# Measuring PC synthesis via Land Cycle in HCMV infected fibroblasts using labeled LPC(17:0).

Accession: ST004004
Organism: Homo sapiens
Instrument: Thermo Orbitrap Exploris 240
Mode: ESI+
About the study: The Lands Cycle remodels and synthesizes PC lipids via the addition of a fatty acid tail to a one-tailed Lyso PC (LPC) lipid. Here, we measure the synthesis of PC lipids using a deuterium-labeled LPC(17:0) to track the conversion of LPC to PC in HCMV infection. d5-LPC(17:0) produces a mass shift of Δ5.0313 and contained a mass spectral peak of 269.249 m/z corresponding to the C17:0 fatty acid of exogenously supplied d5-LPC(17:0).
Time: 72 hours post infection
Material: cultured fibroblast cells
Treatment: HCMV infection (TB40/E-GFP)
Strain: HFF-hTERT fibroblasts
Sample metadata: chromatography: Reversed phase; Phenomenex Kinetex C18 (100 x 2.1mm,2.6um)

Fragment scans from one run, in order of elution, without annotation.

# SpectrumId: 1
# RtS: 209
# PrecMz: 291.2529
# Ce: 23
    273.0763/100.00
    255.0656/81.58
    237.0550/46.05
    276.9867/28.36
    273.2206/25.84
    221.1536/19.87
    117.9061/17.75
    251.7259/17.72
    177.1447/17.15
    140.1348/16.96

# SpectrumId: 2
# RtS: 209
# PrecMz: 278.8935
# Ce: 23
    80.9479/100.00
    142.1430/70.75
    155.1562/65.77
    200.9663/64.87
    94.9381/60.90
    132.0445/58.95

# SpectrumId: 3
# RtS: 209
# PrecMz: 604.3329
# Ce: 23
    460.5981/100.00
    66.5152/90.28
    242.1492/88.72
    142.2775/80.32
    380.9674/79.69
    66.1835/77.54
    148.8230/77.44
    147.2743/76.32
    68.4885/72.66

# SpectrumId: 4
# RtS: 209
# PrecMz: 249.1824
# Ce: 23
    249.1827/100.00
    74.8790/1.71
    87.0598/1.66
    80.0993/1.60
    189.0869/1.48
    62.9047/1.37
    70.0722/1.28

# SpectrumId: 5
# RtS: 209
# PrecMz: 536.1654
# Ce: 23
    299.0608/100.00
    503.1089/46.53
    281.0524/37.57
    415.0363/34.67
    80.0259/28.81
    293.9418/22.86
    461.5620/22.29
    473.3624/21.91
    107.0536/21.33
    281.9027/20.56

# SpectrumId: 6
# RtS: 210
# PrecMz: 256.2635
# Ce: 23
    256.2633/100.00
    256.0685/1.50

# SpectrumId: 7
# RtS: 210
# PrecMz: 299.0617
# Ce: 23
    199.0734/100.00
    299.0617/52.13
    253.1955/35.09
    101.0962/26.37
    137.1815/20.38
    51.0421/18.63

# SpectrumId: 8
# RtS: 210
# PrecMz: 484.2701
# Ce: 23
    484.2744/100.00
    79.8735/48.90
    82.9592/47.29
    53.9881/46.78
    165.9228/39.43
    70.9764/38.26

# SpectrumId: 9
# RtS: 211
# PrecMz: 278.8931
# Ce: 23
    202.0889/100.00
    265.0447/70.68
    121.8505/63.80
    89.0251/62.24

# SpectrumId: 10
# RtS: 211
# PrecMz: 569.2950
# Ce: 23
    309.0232/100.00
    371.1617/94.19
    202.0889/82.67
    501.1204/82.13
    295.0053/58.74
    268.2846/47.75
    75.0140/46.88

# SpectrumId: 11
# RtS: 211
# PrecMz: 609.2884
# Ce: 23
    609.2877/100.00
    355.0703/31.45
    577.2609/5.88
    256.8545/3.94
    211.0665/3.48
    332.7108/3.48
    200.8118/3.45
    100.9969/3.40
    310.9217/3.37
    91.8769/3.27

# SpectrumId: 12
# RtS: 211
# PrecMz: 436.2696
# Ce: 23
    71.7659/100.00
    115.7329/98.19
    106.1066/93.12
    51.3417/90.28
    166.0527/89.40
    141.2016/88.23
    90.3366/87.60
    123.4654/83.50
    159.5204/81.54
    157.0444/76.17

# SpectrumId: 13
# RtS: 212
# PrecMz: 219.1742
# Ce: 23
    219.1744/100.00
    141.0003/4.66
    135.1168/4.47

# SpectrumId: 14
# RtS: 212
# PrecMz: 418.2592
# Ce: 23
    101.0274/100.00
    174.9796/99.50
    104.0173/98.75

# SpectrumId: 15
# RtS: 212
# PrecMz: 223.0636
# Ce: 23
    223.0635/100.00
    202.0889/12.63
    54.9078/6.05
    100.1047/5.86
    93.0438/5.79

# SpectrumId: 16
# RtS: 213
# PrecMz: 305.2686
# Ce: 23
    300.6720/100.00
    165.9922/94.92

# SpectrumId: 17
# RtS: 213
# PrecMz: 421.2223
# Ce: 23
    140.0866/100.00
    116.8614/92.48
    89.0599/88.57
    58.0487/88.48
    108.0206/79.44

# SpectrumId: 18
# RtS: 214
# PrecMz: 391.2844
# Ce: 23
    202.0889/100.00
    312.2040/59.92
    104.9613/54.74
    196.1693/53.45
    125.8361/53.02

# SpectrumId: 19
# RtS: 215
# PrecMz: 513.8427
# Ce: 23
    309.0239/100.00
    452.4270/97.90
    75.9636/95.75
    241.1842/86.91
    80.0145/85.94
    146.8590/81.35

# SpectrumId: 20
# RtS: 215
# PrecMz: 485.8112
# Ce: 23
    175.8896/100.00
    123.0205/84.81
    120.0942/83.50
    103.8912/83.45
    154.8662/81.45
    98.0603/77.83

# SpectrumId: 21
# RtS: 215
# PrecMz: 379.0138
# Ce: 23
    62.0377/100.00
    327.1007/98.19
    294.2806/97.66
    92.0077/96.68
    69.9065/95.46
    55.9955/95.31

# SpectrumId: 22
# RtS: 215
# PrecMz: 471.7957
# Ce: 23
    145.0224/100.00
    95.0013/99.21
    98.8622/84.33
    194.9196/84.04
    210.9783/82.89

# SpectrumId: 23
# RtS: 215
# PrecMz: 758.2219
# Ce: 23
    299.0618/100.00
    429.0885/56.35
    503.1074/48.54
    355.0698/47.07
    415.0369/45.19
    359.0287/38.77
    281.0505/32.15
    239.0949/22.60
    80.9480/14.29
    221.0845/13.22

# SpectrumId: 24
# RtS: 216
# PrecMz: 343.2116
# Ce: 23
    202.0656/100.00
    74.0655/86.62
    184.9005/78.52
    198.9119/68.41
    68.9300/65.23
    102.9477/59.81
    76.0547/56.64
    67.0049/54.64

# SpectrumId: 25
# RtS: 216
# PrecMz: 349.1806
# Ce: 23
    287.8375/100.00
    176.0745/97.39
    98.9198/95.38
    59.0133/94.41
    90.0890/83.82

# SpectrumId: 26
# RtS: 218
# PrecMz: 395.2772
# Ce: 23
    395.2769/100.00
    228.2818/7.02
    225.1124/6.33
    51.0575/6.06

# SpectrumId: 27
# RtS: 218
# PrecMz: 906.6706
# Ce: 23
    429.0896/100.00
    299.0641/67.87
    117.0913/67.63
    221.0849/65.28
    233.1749/53.71
    773.2248/50.15
    195.7787/49.66
    446.3543/49.32
    206.7668/47.02
    288.8747/46.85

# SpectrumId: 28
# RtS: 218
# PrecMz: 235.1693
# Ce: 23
    235.1692/100.00
    82.8939/0.91

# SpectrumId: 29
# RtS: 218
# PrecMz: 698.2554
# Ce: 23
    221.0851/100.00
    369.1245/82.42
    80.9480/80.76
    243.7393/74.66
    104.0112/55.62
    228.8929/53.32

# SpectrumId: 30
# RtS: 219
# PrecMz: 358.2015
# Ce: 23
    202.0656/100.00
    244.8426/67.52
    82.9489/66.53
    246.7882/61.32
    100.8982/59.22
    237.7426/56.50

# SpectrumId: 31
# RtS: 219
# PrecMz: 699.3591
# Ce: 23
    80.9479/100.00
    170.0872/73.63
    419.9421/72.31
    243.8159/64.45

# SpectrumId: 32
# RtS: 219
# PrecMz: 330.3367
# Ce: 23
    330.3365/100.00

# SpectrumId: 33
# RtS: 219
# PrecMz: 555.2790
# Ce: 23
    202.0889/100.00
    161.0199/46.88
    426.5026/45.58
    525.6902/44.56
    320.1912/41.85
    221.0503/41.63
    95.0232/41.55
    328.7379/41.38
    108.0159/41.14
    122.8430/38.28

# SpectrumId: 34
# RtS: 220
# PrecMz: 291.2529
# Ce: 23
    273.0752/100.00
    255.0653/86.69
    237.0547/70.75
    202.0889/49.93
    219.0297/40.79
    77.0733/33.33
    165.1460/30.72
    257.9371/28.23
    215.9166/26.84
    209.8497/24.57

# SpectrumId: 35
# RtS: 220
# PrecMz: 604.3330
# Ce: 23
    289.8620/100.00
    398.6531/93.46
    151.8882/91.50
    120.8829/87.55
    523.4417/85.45
    206.9615/84.91
    428.0917/78.42
    243.0410/75.44

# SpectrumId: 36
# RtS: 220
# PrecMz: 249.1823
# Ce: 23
    249.1828/100.00
    204.2499/2.51
    93.9975/2.50
    238.1042/2.32
    68.9106/2.14

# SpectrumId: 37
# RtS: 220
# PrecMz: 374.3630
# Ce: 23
    374.3652/100.00
    202.0655/3.53
    131.9784/1.96
    114.9646/1.53

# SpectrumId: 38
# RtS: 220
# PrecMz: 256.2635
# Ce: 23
    256.2634/100.00
    202.0655/0.64

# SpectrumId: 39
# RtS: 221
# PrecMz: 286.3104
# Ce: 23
    286.3105/100.00
    189.8736/2.55
    166.2179/2.30
    281.9726/2.24
    194.8034/2.14
    233.0758/2.13
    235.8240/2.01

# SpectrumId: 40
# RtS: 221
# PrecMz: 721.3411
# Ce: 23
    721.3401/100.00
    575.2480/24.80
    649.3182/8.00
    80.9481/5.04
    341.2542/3.89
    134.0007/3.48
    543.3057/3.38

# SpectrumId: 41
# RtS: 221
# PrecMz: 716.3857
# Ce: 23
    313.2776/100.00
    200.2518/98.97
    82.9483/94.48
    105.9321/88.77
    584.7772/87.26
    395.2344/83.01
    174.0041/81.84
    193.2022/81.79
    193.9331/80.76

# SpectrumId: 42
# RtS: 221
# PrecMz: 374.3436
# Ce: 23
    100.9185/100.00
    87.0611/97.17
    208.2112/92.14
    224.1345/91.70

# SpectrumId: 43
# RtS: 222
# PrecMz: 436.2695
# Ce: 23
    125.4297/100.00
    80.2055/96.04
    61.4239/95.41
    80.4416/94.19
    202.7859/92.58
    328.4481/92.33
    119.6114/89.89
    278.5371/89.31
    56.5636/87.94
    294.8795/86.91

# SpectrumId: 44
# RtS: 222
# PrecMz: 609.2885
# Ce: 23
    609.2881/100.00
    355.0705/23.56
    299.0626/4.30
    159.8022/3.89
    531.2570/3.81
    98.8915/3.76
    545.5245/3.67
    239.9100/3.63
    188.9076/3.44
    102.0477/3.24

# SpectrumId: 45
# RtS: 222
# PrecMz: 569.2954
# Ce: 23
    371.1631/100.00
    287.2958/52.59
    127.8365/44.14
    529.4562/43.99
    486.2657/41.36
    329.1423/40.16

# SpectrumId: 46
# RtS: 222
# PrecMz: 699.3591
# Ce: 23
    202.0657/100.00
    80.9480/71.24
    401.0070/68.85
    336.9111/66.60
    364.3587/64.26
    366.2393/63.09
    230.0846/62.45
    387.3547/62.06
    342.9454/61.18
    161.1756/61.13

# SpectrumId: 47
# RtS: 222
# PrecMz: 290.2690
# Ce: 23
    290.2687/100.00
    273.0754/15.45
    247.0161/7.93
    237.0546/7.59
    276.9875/7.10
    96.8707/6.63
    50.9231/6.38
    151.8427/5.86
    148.1573/5.65

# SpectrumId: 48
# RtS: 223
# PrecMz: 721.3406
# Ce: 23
    576.2495/100.00
    80.9478/60.16
    621.2176/49.68
    432.2896/43.73
    339.7408/38.40
    685.9315/38.04
    189.1278/31.27

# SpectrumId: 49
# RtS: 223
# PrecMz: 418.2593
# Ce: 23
    313.8909/100.00
    272.0904/79.26
    282.9048/77.01
    50.0594/74.63
    337.8317/73.30
    370.9462/70.78
    170.8896/68.71

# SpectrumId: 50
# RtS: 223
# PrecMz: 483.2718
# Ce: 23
    226.9212/100.00
    57.9571/97.12
    226.8091/94.48
    162.8261/90.97
    62.0906/90.23
    65.9804/84.38
    93.9501/84.18

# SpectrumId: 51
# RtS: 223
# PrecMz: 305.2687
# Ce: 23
    291.0016/100.00
    88.9781/95.76
    112.9765/86.61
    290.1608/79.37
    104.0369/79.24

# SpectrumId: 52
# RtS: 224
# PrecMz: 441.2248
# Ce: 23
    441.2246/100.00
    202.0655/8.33
    273.0753/5.29
    126.9337/4.86
    250.7341/4.25
    103.8651/4.19
    209.9774/4.17
    238.0416/4.12
    133.8397/4.12

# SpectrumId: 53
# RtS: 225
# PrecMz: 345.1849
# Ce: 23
    202.0656/100.00
    232.9283/64.51
    153.1403/56.42
    116.1480/47.98
    263.0651/45.49

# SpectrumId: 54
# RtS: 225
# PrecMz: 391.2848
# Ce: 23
    97.8453/100.00
    262.4149/87.99
    65.4442/86.10
    69.2807/84.41
    208.3466/83.07
    62.7879/82.89
    60.2831/82.52
    130.5095/80.04
    220.2629/79.85
    140.4880/78.28

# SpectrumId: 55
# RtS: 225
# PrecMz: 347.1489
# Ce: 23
    273.0754/100.00
    52.0621/97.94
    210.7967/92.69
    55.9578/89.85
    195.0175/87.73

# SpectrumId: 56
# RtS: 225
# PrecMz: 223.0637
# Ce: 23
    223.0638/100.00
    97.8873/9.00
    217.7980/8.50
    189.1972/8.30
    83.0030/8.11
    78.9089/7.10

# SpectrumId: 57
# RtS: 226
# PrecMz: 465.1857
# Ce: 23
    439.2073/100.00
    465.1852/45.63
    421.1971/18.36
    365.1344/17.93
    202.0657/14.09
    168.1675/10.33
    209.8203/10.30
    102.0206/9.85
    74.9715/9.59

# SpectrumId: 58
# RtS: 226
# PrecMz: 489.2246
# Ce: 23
    489.2252/100.00
    79.7140/9.67
    74.2346/9.51
    104.1500/9.12
    76.6107/8.82
    413.0430/8.44
    54.5372/8.20
    65.7973/8.14
    82.2535/8.06
    372.7502/7.90

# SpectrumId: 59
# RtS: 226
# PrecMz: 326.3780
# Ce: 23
    326.3779/100.00
    249.7786/6.40
    51.0386/5.79

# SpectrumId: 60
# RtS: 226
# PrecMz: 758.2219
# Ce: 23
    299.0617/100.00
    429.0885/59.67
    503.1068/44.12
    355.0697/41.75
    415.0370/40.31
    359.0280/37.16
    281.0511/28.17
    239.0953/22.11
    221.0848/13.96
    80.9480/12.65

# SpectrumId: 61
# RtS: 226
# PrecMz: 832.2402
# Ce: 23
    355.0702/100.00
    299.0621/22.29
    221.0849/17.02
    202.0889/16.04
    415.0374/15.97
    239.0956/11.99
    281.0536/11.31
    661.1227/10.57
    406.2105/10.45
    493.5709/8.62

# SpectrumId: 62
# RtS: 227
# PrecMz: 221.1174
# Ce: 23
    221.1172/100.00
    90.9767/22.81
    55.0126/5.65
    49.9566/5.63
    171.8146/4.69

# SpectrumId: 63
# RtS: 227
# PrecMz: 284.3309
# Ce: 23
    284.3306/100.00
    266.2849/8.98
    64.9695/5.39
    59.9096/5.26
    236.8509/5.23
    76.0609/4.99
    193.1667/4.92
    57.9424/4.68

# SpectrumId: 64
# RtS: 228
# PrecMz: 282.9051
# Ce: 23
    252.2685/100.00
    173.9436/86.87
    175.9592/82.42
    180.1347/79.77
    77.9954/75.51
    82.0243/74.42

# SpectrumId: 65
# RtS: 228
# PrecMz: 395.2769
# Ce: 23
    395.2768/100.00
    311.0804/7.16
    333.3577/7.13
    219.7899/6.79
    63.0161/6.55
    116.8802/6.09
    272.7943/5.98
    360.8224/5.87
    164.0967/5.70
    104.9276/5.23

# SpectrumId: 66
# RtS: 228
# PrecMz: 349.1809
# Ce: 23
    242.8790/100.00
    68.9773/96.45
    308.8707/95.99

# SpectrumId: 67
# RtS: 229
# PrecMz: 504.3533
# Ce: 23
    300.0614/100.00
    416.0355/83.06
    132.1227/80.57
    427.2680/68.41
    71.8754/68.21
    69.9283/67.58
    92.0128/66.94
    180.0911/66.50
    105.8583/65.92

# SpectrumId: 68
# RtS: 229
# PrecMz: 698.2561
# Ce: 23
    369.1210/100.00
    221.0848/94.19
    239.0956/82.91
    330.8362/67.24
    213.1590/60.89
    112.0920/58.54
    119.8503/57.42
    302.1084/56.30
    242.8427/56.20
    80.9477/54.30

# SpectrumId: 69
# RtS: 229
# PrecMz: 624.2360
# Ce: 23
    239.0956/100.00
    259.9411/96.92
    88.0452/95.12
    234.8731/92.72
    157.9699/87.16
    78.9203/80.37

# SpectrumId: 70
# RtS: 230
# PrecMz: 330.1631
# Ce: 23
    330.3365/100.00

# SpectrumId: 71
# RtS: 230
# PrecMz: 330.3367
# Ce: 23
    330.3365/100.00

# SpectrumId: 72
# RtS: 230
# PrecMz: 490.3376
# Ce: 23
    294.1318/100.00
    207.9344/89.03
    299.8565/85.73

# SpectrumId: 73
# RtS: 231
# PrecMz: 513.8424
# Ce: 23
    239.2366/100.00
    499.5475/94.43
    163.9325/89.45
    146.8801/88.82
    214.0844/88.72
    358.0773/87.70
    158.1359/71.24

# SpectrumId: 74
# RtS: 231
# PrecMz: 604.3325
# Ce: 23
    121.0093/100.00
    316.3789/96.14
    241.9620/95.70
    396.3465/95.56
    156.8594/82.86

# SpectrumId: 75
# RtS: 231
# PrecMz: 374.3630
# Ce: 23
    374.3656/100.00
    175.9516/1.89
    183.8400/1.83
    144.9234/1.69
    304.2146/1.64
    98.9482/1.58
    228.9928/1.56
    235.9764/1.52
    115.1067/1.41

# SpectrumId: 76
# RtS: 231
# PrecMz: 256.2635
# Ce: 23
    256.2634/100.00
    256.0683/1.02

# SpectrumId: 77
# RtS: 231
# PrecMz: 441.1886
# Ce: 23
    441.1882/100.00
    184.1212/23.77
    294.1389/22.89
    321.1463/22.64

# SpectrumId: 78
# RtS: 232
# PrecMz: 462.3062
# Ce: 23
    54.7806/100.00
    78.7982/85.21
    51.8361/80.32
    120.3120/77.69
    116.7102/77.00
    193.1464/75.73
    105.8649/70.51

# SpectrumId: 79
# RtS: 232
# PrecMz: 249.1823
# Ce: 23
    249.1830/100.00
    216.9857/4.10
    187.0451/3.36
    178.8082/3.08

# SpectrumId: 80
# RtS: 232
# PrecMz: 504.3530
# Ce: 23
    184.0733/100.00
    160.8481/87.94
    488.2306/84.62
    169.1931/81.59
    201.0722/77.20
    133.0340/75.54
    159.8889/71.09

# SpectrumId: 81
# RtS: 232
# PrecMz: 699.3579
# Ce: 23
    239.0942/100.00
    536.2986/83.84
    337.0807/77.20
    454.2323/76.17
    143.8448/74.95
    437.9378/72.85

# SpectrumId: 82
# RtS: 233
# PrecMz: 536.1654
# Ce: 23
    299.0615/100.00
    281.0513/46.80
    415.0365/45.31
    175.2016/33.57
    503.1084/33.50
    281.1027/30.15
    266.3285/27.93
    61.0909/27.61
    67.0659/26.61
    117.9852/26.54

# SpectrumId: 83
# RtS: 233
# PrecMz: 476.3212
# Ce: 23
    212.2200/100.00
    411.8799/97.51
    196.0851/94.58
    107.9437/92.63

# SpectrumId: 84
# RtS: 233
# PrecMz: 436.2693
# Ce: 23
    51.0697/100.00
    178.0954/98.14
    205.0762/97.80
    66.9450/96.92
    55.0831/96.04
    192.8387/92.68
    351.2760/90.33

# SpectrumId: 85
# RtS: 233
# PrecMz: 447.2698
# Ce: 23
    352.8073/100.00
    429.1470/97.71
    215.1652/94.24
    361.0265/93.36
    402.4015/89.60
    339.3065/88.09
    165.0394/86.18
    233.1041/84.52

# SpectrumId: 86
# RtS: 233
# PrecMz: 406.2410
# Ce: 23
    144.1044/100.00
    172.0610/86.67
    96.0021/85.64
    79.9544/77.78
    138.0966/77.10

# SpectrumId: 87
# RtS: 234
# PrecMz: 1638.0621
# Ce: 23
    314.7684/100.00
    194.9474/98.24
    191.6151/98.10
    908.7359/97.56
    671.4978/91.02
    156.4915/90.33
    595.2109/87.60
    607.5087/86.96
    201.8062/84.91
    250.6863/84.47

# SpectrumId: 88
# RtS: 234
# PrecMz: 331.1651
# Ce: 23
    62.9817/100.00
    253.1303/71.60

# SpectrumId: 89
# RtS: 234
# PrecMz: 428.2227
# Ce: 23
    428.2228/100.00
    359.0293/7.77
    89.0118/4.02
    368.2053/3.90
    278.8896/3.87
    185.0155/3.77
    407.2129/3.67
    106.9629/3.48
    214.7769/3.32
    134.8580/3.26

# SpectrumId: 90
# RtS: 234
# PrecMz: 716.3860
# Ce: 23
    80.9481/100.00
    648.6233/73.73
    470.8562/71.97
    113.9397/69.68
    392.0468/65.04
    186.8271/63.62

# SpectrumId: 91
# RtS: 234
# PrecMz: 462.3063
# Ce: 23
    245.0569/100.00
    354.7438/99.51
    239.1328/98.97
    184.1159/98.49

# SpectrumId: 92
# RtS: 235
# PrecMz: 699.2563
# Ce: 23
    295.1038/100.00
    419.6708/91.46
    171.7884/77.88
    261.0193/74.37
    442.0192/73.63
    200.8310/68.21

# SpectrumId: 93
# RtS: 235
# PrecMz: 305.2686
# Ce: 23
    91.9569/100.00
    96.9011/88.38
    291.0028/82.57
    185.0810/77.86
    91.9459/74.63
    212.1536/70.05
    248.7489/63.65

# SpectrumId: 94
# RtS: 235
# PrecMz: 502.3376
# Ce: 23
    299.0618/100.00
    361.2737/80.96
    189.9063/44.14
    415.0358/43.48
    430.6559/38.45
    58.9553/36.91

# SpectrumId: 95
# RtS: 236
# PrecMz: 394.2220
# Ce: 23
    188.8349/100.00
    208.0852/95.93
    79.0556/93.65

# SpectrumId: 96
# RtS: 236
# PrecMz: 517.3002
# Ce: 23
    235.8135/100.00
    486.8644/82.91
    428.2903/81.79
    57.9317/75.59
    271.8721/64.99

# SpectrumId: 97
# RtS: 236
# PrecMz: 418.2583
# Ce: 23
    141.1556/100.00
    116.9688/96.17
    95.0150/85.58
    355.3949/84.94

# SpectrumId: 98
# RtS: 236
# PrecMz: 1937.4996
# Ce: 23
    1037.0107/100.00
    455.8291/95.12
    286.2602/88.96
    778.2451/83.54
    277.6182/79.54
    231.3999/78.86
    183.4052/77.98
    199.0793/74.76

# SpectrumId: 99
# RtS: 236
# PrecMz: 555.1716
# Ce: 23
    425.2148/100.00
    89.0600/10.99
    231.9209/10.31
    121.1528/10.27
    305.9276/9.93
    99.1111/9.44

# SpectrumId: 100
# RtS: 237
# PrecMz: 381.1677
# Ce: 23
    381.1675/100.00
    202.0656/11.77
    59.2545/8.04
    69.7047/7.65
    51.2789/7.51
    58.0816/7.38
    154.5509/6.95
    55.4786/6.92
    96.6303/6.48
    51.2926/6.08

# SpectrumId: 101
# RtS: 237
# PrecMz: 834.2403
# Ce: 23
    355.0713/100.00
    357.0688/76.90
    356.0716/59.86
    299.0618/38.09
    739.6048/34.69
    302.8592/33.30
    103.0277/30.54
    190.1529/27.05
    111.9703/24.52
    107.9916/23.80

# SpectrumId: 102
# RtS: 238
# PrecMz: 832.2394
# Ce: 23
    355.0704/100.00
    299.0625/25.20
    239.0950/18.62
    429.0883/15.27
    202.0889/13.88
    281.0508/10.25
    415.0366/9.89
    295.1036/9.63
    503.1098/9.33
    221.0850/8.92

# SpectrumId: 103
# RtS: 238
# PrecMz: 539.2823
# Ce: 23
    539.2815/100.00
    465.2108/6.51
    66.9771/4.57
    456.4146/4.43
    497.3590/3.83
    314.8777/3.77
    289.8817/3.61
    108.0024/3.41

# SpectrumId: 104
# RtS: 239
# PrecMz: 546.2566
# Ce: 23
    546.2565/100.00
    485.2033/3.95
    184.0733/3.75
    202.0657/3.33
    66.9240/2.14
    213.1588/2.01
    136.8978/1.82

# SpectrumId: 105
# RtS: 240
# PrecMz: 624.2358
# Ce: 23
    295.1022/100.00
    239.0955/78.22
    369.1203/63.27
    304.7018/62.44
    422.4427/61.50
    138.1745/54.38
    300.1939/52.56

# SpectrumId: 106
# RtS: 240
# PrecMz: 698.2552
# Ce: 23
    221.0837/100.00
    295.1036/88.53
    369.1224/84.13
    239.0952/54.39
    182.8204/46.09

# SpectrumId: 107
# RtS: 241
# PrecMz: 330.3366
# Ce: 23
    330.3367/100.00
    203.0859/0.72

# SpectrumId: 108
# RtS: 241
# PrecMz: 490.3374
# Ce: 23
    202.0657/100.00
    94.0858/69.07
    146.1313/59.84
    100.0709/57.11
    184.0214/55.43
    234.8387/55.37
    364.2065/55.03

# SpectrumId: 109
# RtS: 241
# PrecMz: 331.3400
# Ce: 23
    331.3399/100.00
    62.9817/0.95
    124.0214/0.53

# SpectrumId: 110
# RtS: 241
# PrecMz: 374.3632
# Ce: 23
    374.3660/100.00
    304.8782/2.31
    126.9406/2.10
    216.8665/2.07
    146.0640/2.06
    96.0671/1.90

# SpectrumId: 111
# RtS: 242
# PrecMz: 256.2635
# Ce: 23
    256.2633/100.00

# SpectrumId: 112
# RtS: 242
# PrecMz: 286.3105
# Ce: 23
    286.3105/100.00
    234.2522/1.51
    136.1044/1.42
    208.9064/1.38
    236.2491/1.26
    167.8461/1.24
    158.0550/1.23

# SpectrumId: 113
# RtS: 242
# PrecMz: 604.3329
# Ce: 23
    546.2552/100.00
    354.7605/14.03
    359.8993/13.27
    277.2361/13.13
    337.9876/12.57
    74.0843/11.77
    456.3646/11.70

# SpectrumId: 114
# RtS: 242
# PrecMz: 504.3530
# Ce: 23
    102.1278/100.00
    416.0378/32.40
    202.0656/31.08
    363.2804/26.37
    95.9529/20.85
    229.8484/18.46
    196.0337/16.54

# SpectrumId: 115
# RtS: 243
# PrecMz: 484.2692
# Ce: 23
    484.2752/100.00
    368.0320/34.57
    482.0296/34.08
    110.9060/30.27
    333.7435/28.39
    85.1009/28.20
    287.1954/27.03
    210.1641/25.61
    114.9912/24.77

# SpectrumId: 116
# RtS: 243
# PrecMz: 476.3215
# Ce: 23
    85.0132/100.00
    193.0217/92.57
    68.9646/84.10
    83.9512/82.81
    140.8323/82.22

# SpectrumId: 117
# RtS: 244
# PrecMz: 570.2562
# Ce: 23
    570.2563/100.00
    184.0733/4.04
    509.2041/3.76
    167.9794/2.93
    371.2294/1.85
    77.0160/1.61

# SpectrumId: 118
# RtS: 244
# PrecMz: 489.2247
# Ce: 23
    489.2252/100.00
    202.0656/11.14
    164.0078/6.87
    389.8616/5.65
    140.8899/5.33
    259.1690/5.31
    202.1685/5.15
